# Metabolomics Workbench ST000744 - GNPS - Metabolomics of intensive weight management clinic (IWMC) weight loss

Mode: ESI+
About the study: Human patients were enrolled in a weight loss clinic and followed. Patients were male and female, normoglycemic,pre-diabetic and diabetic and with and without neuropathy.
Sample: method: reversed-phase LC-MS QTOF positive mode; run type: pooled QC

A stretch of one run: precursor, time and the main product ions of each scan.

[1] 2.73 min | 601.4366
M/Z	Relative intensity
71.0612	100
89.0581	8
133.0838	19
177.1104	14
199.0277	6
303.2225	5
321.2630	18
323.2795	11
416.2546	8
533.2745	5
533.4701	5
541.3128	6
541.3579	17
541.3896	8
583.4432	7
583.4741	32
584.4348	5
592.9205	45
593.4235	14
599.5659	8

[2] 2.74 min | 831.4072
M/Z	Relative intensity
301.1413	2
419.1792	2
553.2552	100
795.5365	1
831.4157	19

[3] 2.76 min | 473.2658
M/Z	Relative intensity
59.0622	13
119.0820	1
145.1040	1
293.2263	2
301.1351	1
301.1475	1
305.1875	1
306.1832	1
306.2079	2
324.3320	1
346.0987	1
353.2590	2
413.2398	1
413.2661	10
415.2682	1
456.3907	2
473.2616	100

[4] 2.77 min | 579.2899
M/Z	Relative intensity
59.0650	1
133.0875	3
177.1165	1
301.0796	1
301.1403	100
401.3382	1
421.3983	1
458.8046	1
519.3601	1
525.4474	1
543.4757	5
559.4651	1
561.4616	2
561.4827	10
562.4755	1
570.9080	8
571.4208	1
579.2968	25

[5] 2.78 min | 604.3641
M/Z	Relative intensity
74.0988	9
88.1119	1
213.1173	1
323.2691	10
324.2784	1
325.2702	7
325.2885	3
326.2743	15
326.3012	4
397.3176	8
441.3111	6
517.2836	4
531.2634	7
544.3882	5
546.3329	2
546.3525	5
587.4540	4
604.3599	100

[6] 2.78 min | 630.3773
M/Z	Relative intensity
55.0566	1
83.0853	1
100.1115	6
115.0566	1
119.0869	5
129.0567	1
133.0700	2
235.1498	2
307.1100	1
307.1286	1
355.0652	4
397.1975	4
527.2381	2
531.2708	33
569.0841	3
613.4173	1
613.4977	3
630.3810	100

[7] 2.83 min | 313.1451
M/Z	Relative intensity
59.0592	2
91.0552	80
121.0255	3
121.0993	2
144.9294	2
147.1150	1
149.0231	100
149.0455	1
150.0276	3
205.0860	30
211.1578	2
212.0910	5
239.0723	9
245.2152	2
257.2411	2
263.2377	1
271.9296	3
271.9471	2
281.2399	4
296.1783	5
296.1917	8
313.1493	42

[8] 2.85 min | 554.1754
M/Z	Relative intensity
73.0483	2
207.0313	9
223.0629	25
265.0176	1
266.9982	18
281.0506	20
297.0821	6
341.0169	4
355.0704	67
371.1012	100
429.0869	2
445.1192	3
503.1075	1
519.1387	6
537.1510	11
554.1749	31

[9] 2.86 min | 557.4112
M/Z	Relative intensity
159.0804	11
223.0626	11
224.0647	11
225.0611	12
266.9994	8
268.0015	9
268.9943	13
269.9976	9
281.0520	8
282.0536	9
283.0490	14
284.0502	9
356.0719	23
357.0683	30
358.0678	49
371.0974	7
372.1023	33
373.0997	46
374.1001	67
484.1985	8
540.1491	11
540.2594	100

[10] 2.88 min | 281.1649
M/Z	Relative intensity
57.0728	2
65.0405	3
81.0705	2
84.0828	2
95.0340	2
95.0867	2
121.0263	5
122.0329	4
123.0332	3
149.0242	60
150.0263	92
151.0288	100
158.9977	2
163.1554	2
203.0601	2
205.0858	3
206.0901	8
207.0921	20
248.9897	4
263.2464	4
265.0172	6
281.1667	26

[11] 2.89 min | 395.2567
M/Z	Relative intensity
57.0750	2
117.1037	3
128.9505	4
133.0629	3
151.0358	8
153.0310	3
321.2102	17
321.2279	6
377.1357	18
377.3402	6
395.2585	100

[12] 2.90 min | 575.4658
M/Z	Relative intensity
149.0221	13
205.0897	6
206.0899	5
265.2222	3
271.2016	3
279.1156	3
279.1593	10
280.1607	10
291.2368	4
335.1802	6
377.0961	7
403.3443	4
403.3672	3
425.3292	2
433.1538	28
433.3459	3
443.3416	4
461.3569	5
515.3410	2
539.4539	10
557.4561	45
575.4669	100

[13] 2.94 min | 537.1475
M/Z	Relative intensity
59.0634	2
73.0485	2
104.1103	2
149.0460	2
207.0363	12
223.0655	15
267.0004	25
268.9790	2
281.0510	19
282.0644	2
297.0712	2
341.0239	5
355.0688	87
371.1024	100
403.2100	5
481.1650	6
496.3042	2
503.1202	1
504.1106	2
519.1303	1
519.1497	9
537.1460	4

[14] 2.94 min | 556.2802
M/Z	Relative intensity
207.0312	8
209.0304	6
223.0642	20
224.0657	8
225.0612	15
266.9993	14
268.0001	6
268.9965	18
281.0512	14
282.0530	7
283.0486	19
299.0817	5
355.0703	28
356.0712	20
357.0693	73
371.1024	36
372.1034	27
373.1013	100
447.1208	4
521.1380	9
539.1478	16
539.2581	9

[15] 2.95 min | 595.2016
M/Z	Relative intensity
59.0631	19
279.2351	4
280.2312	1
294.2451	1
315.2820	1
317.1254	4
374.3663	1
391.3790	1
392.3605	2
405.3663	1
405.3915	4
444.3859	1
535.2449	1
535.3625	1
541.4576	2
542.4612	4
559.4713	3
560.4797	23
577.4801	14
578.4876	17
578.5194	1
595.2014	100

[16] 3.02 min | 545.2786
M/Z	Relative intensity
165.0322	3
183.0408	12
229.0034	27
273.1820	1
321.2386	1
361.0969	2
379.1044	9
435.1673	100
545.2784	48

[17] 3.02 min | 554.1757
M/Z	Relative intensity
73.0483	2
207.0322	9
223.0627	23
265.0193	1
266.9981	15
281.0507	19
297.0826	5
315.0927	1
339.0374	1
341.0164	3
355.0688	68
371.1005	100
429.0873	2
445.1204	2
503.1089	1
519.1481	5
519.4380	1
537.1492	11
554.1752	31

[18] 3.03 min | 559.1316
M/Z	Relative intensity
59.0629	2
302.1790	1
319.2678	1
360.0733	2
373.1049	1
374.0894	2
374.1231	1
375.0895	3
375.1041	1
376.0987	4
392.2121	1
403.3494	1
411.3312	2
412.3254	1
413.2528	1
417.3817	3
515.3150	1
524.4255	1
541.4669	7
542.3007	1
542.4288	1
559.1294	100

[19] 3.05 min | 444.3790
M/Z	Relative intensity
59.0634	31
85.1026	6
281.2474	6
283.2653	6
309.2049	8
310.2016	11
310.2270	3
311.3069	6
324.2259	10
363.3686	9
381.3686	30
384.2340	9
384.2769	14
386.0732	4
391.3521	13
395.3315	13
408.3984	14
409.3672	38
409.4031	4
427.3450	9
427.3970	13
444.3833	100

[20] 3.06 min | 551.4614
M/Z	Relative intensity
59.0608	2
119.0849	2
141.0437	2
159.1182	4
191.1746	2
265.2245	2
279.2260	2
347.2971	4
347.3287	4
355.0733	4
379.2704	6
391.3311	3
487.4446	12
489.2354	2
491.2761	7
497.4261	2
497.4458	4
498.4253	4
515.4362	17
515.4576	5
533.4595	100
551.4670	89

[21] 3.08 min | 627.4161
M/Z	Relative intensity
59.0631	19
133.0979	8
167.0694	17
219.1742	100
237.1169	8
293.2505	5
301.1283	12
301.1496	7
302.2787	5
349.3137	22
413.2676	39
432.3871	5
433.3581	9
433.3836	10
434.3717	95
523.1975	5
567.2477	17
571.2584	8
592.4510	10
610.4015	68
610.4760	10
610.5028	10

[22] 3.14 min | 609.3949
M/Z	Relative intensity
59.0637	5
167.0711	8
301.1442	3
302.1382	1
302.1529	1
303.1364	2
303.1523	1
323.2297	2
324.2449	2
325.2318	1
325.2438	2
330.2276	1
403.3531	2
433.3650	22
433.3820	11
489.2617	2
489.3340	7
549.2984	4
574.4833	13
592.4673	2
592.5078	3
609.3942	100

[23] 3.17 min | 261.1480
M/Z	Relative intensity
98.9748	100
98.9827	55
99.9826	49
139.9999	39
141.0112	62
159.0011	83
159.0299	87
159.0469	33
160.0029	41
160.0378	66
201.1130	9

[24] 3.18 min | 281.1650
M/Z	Relative intensity
57.0705	2
65.0458	2
93.0348	1
94.0381	2
95.0850	1
121.0288	3
122.0319	2
123.0323	3
149.0234	59
150.0270	74
151.0277	100
155.1379	1
205.0860	2
206.0871	12
207.0929	17
245.2246	2
248.9886	2
263.2447	2
281.1618	29

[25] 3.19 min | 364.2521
M/Z	Relative intensity
57.0711	2
58.0767	2
71.0882	3
96.0869	2
97.1006	3
109.1012	3
149.0270	2
180.1761	2
253.2553	3
254.2589	6
255.2603	14
273.2663	6
323.2240	92
327.2829	5
327.3014	3
328.2954	8
329.2461	2
329.2972	100
341.2303	2
346.3221	3
347.3056	78
364.2573	11

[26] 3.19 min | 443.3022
M/Z	Relative intensity
309.2097	41
322.2016	2
323.2259	100
324.2328	2
327.2252	3
341.2363	3
383.2472	31

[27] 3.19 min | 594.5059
M/Z	Relative intensity
265.2168	2
279.2216	1
279.2350	2
291.2328	1
391.3613	4
401.3436	2
403.3623	2
405.3726	10
411.3343	2
415.3520	1
417.3647	3
419.3867	3
459.3802	2
463.3726	2
477.3932	3
513.4925	2
523.4502	7
541.4564	12
557.6934	2
559.4681	100
577.4836	61
594.5075	27

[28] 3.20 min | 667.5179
M/Z	Relative intensity
309.2101	12
323.2267	11
383.2443	3
607.4995	14
665.4100	1
667.5207	100

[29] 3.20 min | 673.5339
M/Z	Relative intensity
315.2260	1
329.2432	100
367.2811	17
389.2610	6
613.4133	2
613.4996	7
671.3854	1
673.5344	83

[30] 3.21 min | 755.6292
M/Z	Relative intensity
59.0631	5
329.2440	4
365.1378	2
411.2224	2
411.2490	7
635.5139	3
659.2887	2
695.4769	8
695.5112	4
695.5358	1
755.6320	100

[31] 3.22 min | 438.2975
M/Z	Relative intensity
113.0004	13
169.0250	71
262.0446	2
285.1595	1
338.1960	1
371.2858	1
397.2967	7
403.3199	3
403.3409	1
420.3515	1
421.2731	100
421.3461	2
421.3809	1
438.2976	35

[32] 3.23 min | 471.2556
M/Z	Relative intensity
59.0651	1
162.1325	2
327.2942	3
328.2945	17
329.2350	3
370.2887	2
385.2014	3
389.2592	3
394.2331	2
408.3783	4
411.2498	2
413.2686	70
418.3776	12
427.1954	2
436.2911	3
436.3036	1
436.3885	16
436.4086	2
453.3985	1
454.3987	15
454.4239	3
471.2519	100

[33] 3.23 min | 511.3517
M/Z	Relative intensity
59.0619	26
86.0989	3
184.0739	7
293.1914	16
325.2177	7
325.2248	5
343.2228	2
393.2878	5
429.2340	25
429.2553	4
451.2867	13
476.2097	6
476.2286	4
476.2370	7
493.3882	2
493.4557	8
494.2347	7
511.3584	100

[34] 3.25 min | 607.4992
M/Z	Relative intensity
59.0621	4
165.0878	1
300.1952	2
301.1434	100
323.2273	27
329.2464	57
431.3862	9
547.2324	1
572.4462	3
572.4731	3
589.4434	2
589.5102	4
605.4714	2
607.5026	32

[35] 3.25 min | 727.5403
M/Z	Relative intensity
59.0619	2
309.1917	1
309.2122	9
309.2283	1
321.1591	1
323.2299	23
336.1292	3
337.1223	2
341.2371	2
383.2399	4
383.2573	6
405.2411	2
413.2645	4
415.2768	2
443.2200	2
443.2705	23
607.4998	32
667.3328	2
667.5189	100
683.4050	5
683.4239	6
692.4215	1

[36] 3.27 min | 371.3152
M/Z	Relative intensity
55.0533	2
59.0634	39
88.1154	9
101.0598	16
111.0435	16
129.0546	69
147.0663	28
166.9492	6
241.1808	14
259.1942	20
268.2638	7
268.9803	5
283.1109	3
285.1700	4
309.2731	3
329.2390	6
330.2502	17
354.3539	14
354.3781	5
355.0945	13
355.2109	5
371.3187	100

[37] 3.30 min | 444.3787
M/Z	Relative intensity
57.0727	7
59.0626	88
88.1156	5
121.1067	11
137.0956	13
185.1121	16
239.2327	4
297.2432	5
309.2077	15
313.2457	5
323.2237	26
323.2351	52
324.2352	100
335.2877	16
363.3305	22
381.3719	91
384.2777	28
409.3540	29
409.3706	35
427.2388	12
427.3103	6
427.3759	45

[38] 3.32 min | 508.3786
M/Z	Relative intensity
59.0646	1
88.0739	1
88.1122	31
102.1321	1
118.0853	3
118.1210	13
123.0792	1
281.0482	1
297.2620	2
297.2797	1
326.9817	2
355.0715	1
391.2762	1
437.3409	1
472.4267	3
473.3751	4
490.4014	4
491.4146	2
508.3752	100

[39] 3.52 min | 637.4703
M/Z	Relative intensity
59.0618	2
89.0620	2
133.0828	3
177.1114	3
221.1384	3
309.1775	1
341.3425	2
353.2221	2
413.2718	1
502.8112	2
525.1819	3
526.0203	2
577.2937	1
577.3619	1
581.2239	2
581.2461	7
601.4026	2
619.3867	2
628.9542	11
629.4688	5
635.3997	1
637.4683	100

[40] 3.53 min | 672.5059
M/Z	Relative intensity
171.1000	2
227.1260	7
282.2794	1
381.2318	9
393.2895	4
394.3023	5
399.2357	20
467.3698	14
481.3904	2
483.3672	16
509.4056	2
548.8779	2
585.4391	2
612.2555	2
637.1653	2
637.4676	22
655.2712	2
655.4196	2
655.4540	1
655.4894	7
655.5266	2
672.5064	100

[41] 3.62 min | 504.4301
M/Z	Relative intensity
59.0633	3
133.0641	2
136.0885	1
145.1030	1
149.0229	8
164.0822	4
165.0916	6
167.0340	2
313.2702	1
313.2791	5
324.2307	1
327.2890	3
337.2232	3
346.3033	1
353.2057	2
391.2834	13
428.3662	100
446.3742	46
469.3540	21
487.3667	2
487.3900	1
504.4250	64

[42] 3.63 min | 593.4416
M/Z	Relative intensity
59.0642	2
89.0603	3
133.0849	2
177.1049	3
203.0337	3
277.2175	3
279.1592	3
279.2258	3
280.2366	2
297.2449	4
404.3578	3
533.2040	4
533.3331	3
540.4515	5
557.4355	2
558.4600	6
575.4703	6
576.4551	2
576.4780	6
584.9343	4
585.4321	5
593.4399	100

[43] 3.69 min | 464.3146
M/Z	Relative intensity
57.0755	1
71.0872	1
74.0980	39
83.0475	1
88.1100	1
111.1137	1
149.0182	2
165.0389	2
165.0904	5
165.0995	1
171.1322	3
181.0237	8
341.0195	5
423.3239	25
423.3679	1
429.3511	4
446.3963	2
447.2875	100
447.3987	6
464.3201	21

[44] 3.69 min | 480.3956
M/Z	Relative intensity
88.1131	61
89.0746	2
89.1168	28
90.0661	1
90.1213	2
149.0203	5
167.0675	11
167.9965	17
338.2000	1
379.2082	3
409.3458	4
417.3806	5
420.2459	2
427.3541	9
439.3123	1
445.3540	4
445.3668	6
445.3867	23
462.2449	20
463.3871	10
463.4038	13
480.3929	100

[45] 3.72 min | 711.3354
M/Z	Relative intensity
59.0618	4
135.0625	4
198.0779	2
266.9770	10
413.2740	2
433.3671	3
537.0327	2
538.0135	9
538.0452	4
600.0447	7
609.1503	1
616.0711	3
616.0910	1
651.1269	2
651.1845	2
651.3524	5
653.3492	1
653.3979	2
676.0991	4
693.3651	1
694.1253	2
711.3367	100

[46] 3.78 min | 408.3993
M/Z	Relative intensity
57.0723	2
71.0869	3
113.1328	4
121.0288	2
149.0232	100
167.0336	15
261.1488	4
279.1595	11
391.2853	68

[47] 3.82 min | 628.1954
M/Z	Relative intensity
73.0483	2
147.0652	1
149.0448	2
207.0320	8
223.0636	29
241.0747	4
266.9995	21
268.9786	1
281.0516	21
297.0826	9
341.0191	20
355.0708	94
371.1019	100
389.1118	3
429.0894	19
445.1206	33
577.1297	1
593.1566	10
611.1667	8
628.1953	57

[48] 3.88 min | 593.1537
M/Z	Relative intensity
73.0471	3
221.0816	8
266.9990	16
277.2208	4
279.2358	4
281.0546	13
295.2235	4
355.0713	100
371.1085	5
401.0000	4
413.2877	3
415.0309	5
533.3479	5
540.4689	3
552.2911	3
558.4565	6
575.4493	3
575.4718	6
576.4276	4
576.4717	13
577.1238	10
593.1605	67

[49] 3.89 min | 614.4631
M/Z	Relative intensity
177.0911	21
279.2354	2
281.0522	3
281.2479	8
299.2567	3
317.2659	6
336.1330	3
341.0222	3
355.0735	4
357.0738	4
358.0719	4
371.1068	3
400.9823	2
415.2333	4
431.0744	3
489.0555	3
563.0714	3
579.1113	5
579.4921	4
579.5208	3
597.5072	10
614.4637	100

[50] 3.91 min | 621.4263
M/Z	Relative intensity
59.0637	6
184.0685	1
184.0791	4
272.9296	1
343.2327	8
561.2662	2
561.3154	1
621.4279	100

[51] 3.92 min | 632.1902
M/Z	Relative intensity
223.0636	9
225.0633	9
267.0001	7
268.9966	6
283.0497	10
343.0186	6
355.0740	8
356.0709	10
357.0718	33
358.0642	14
359.0651	23
371.1021	7
372.1026	10
373.1003	44
374.1016	20
375.0996	25
433.0921	10
447.1142	9
448.1235	6
449.1185	13
615.1697	9
632.1933	100

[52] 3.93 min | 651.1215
M/Z	Relative intensity
88.1098	1
88.1155	2
177.0898	1
261.1063	8
261.1200	6
261.1335	1
373.3619	1
413.2678	2
466.0074	2
469.1479	1
534.4729	1
544.9524	1
591.2600	2
591.3544	1
591.4179	5
591.4465	6
593.1113	2
615.4195	1
616.0938	2
633.4986	1
633.5252	2
651.1232	100

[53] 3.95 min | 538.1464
M/Z	Relative intensity
147.0683	2
165.0887	2
191.0007	2
207.0315	36
209.0088	1
223.0632	82
225.0415	3
265.0197	2
281.0513	100
297.0843	23
299.0635	17
326.9583	1
371.2576	2
386.2942	2
415.0436	2
429.3777	1
480.2653	6
485.4295	2
503.1064	10
503.4482	1
521.1183	45
538.1468	38

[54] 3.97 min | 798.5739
M/Z	Relative intensity
113.1328	2
149.0229	16
167.0338	5
184.0728	10
261.1476	3
279.1584	7
391.2846	100
408.3121	4
780.5538	54
798.5682	67

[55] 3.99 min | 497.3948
M/Z	Relative intensity
59.0616	11
104.1066	1
184.0723	19
261.0397	4
377.1305	13
415.2610	11
415.2840	3
437.0417	6
453.2542	4
462.3880	20
479.3363	3
480.4416	9
497.3966	100

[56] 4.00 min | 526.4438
M/Z	Relative intensity
59.0620	1
60.0630	1
88.1129	44
413.2520	6
413.2763	5
415.0230	2
415.0395	2
473.4303	7
491.4119	1
491.4394	16
508.3557	3
509.2239	5
509.3920	4
509.4701	5
526.4465	100

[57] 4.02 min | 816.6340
M/Z	Relative intensity
133.0831	2
177.1141	1
184.0720	18
426.4154	2
676.4293	2
676.4553	1
716.4813	3
798.5467	5
798.5841	2
799.6111	10
816.6396	100

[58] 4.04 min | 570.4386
M/Z	Relative intensity
119.0818	2
133.0683	4
133.0798	2
135.1166	1
177.0913	57
255.2406	1
273.2486	3
281.2483	5
371.2047	9
489.4605	10
489.4822	9
493.4022	2
499.4648	6
507.4773	2
517.4174	4
517.4714	19
535.4578	4
535.4727	16
553.4592	8
553.4832	8
553.5001	6
570.4426	100

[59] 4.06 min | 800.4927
M/Z	Relative intensity
59.0624	3
113.1320	2
149.0237	9
150.0255	4
167.0352	2
168.0360	1
184.0731	6
261.1514	2
262.1531	1
279.1595	3
280.1634	4
281.1607	1
391.2853	24
392.2881	42
393.2927	26
408.3066	2
409.3141	3
410.3198	2
413.2657	1
414.2629	1
782.5637	34
800.4983	100

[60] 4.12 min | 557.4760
M/Z	Relative intensity
59.0620	11
167.1591	12
301.1391	26
311.2882	10
372.2380	39
401.4225	17
413.2651	31
419.4313	30
432.0948	10
437.3078	19
437.4359	100
463.9468	14
465.4142	12
465.4320	25
497.2069	10
504.4359	17
521.4537	34
522.4452	19
539.3883	15
539.4546	36
540.4118	28
540.4352	11
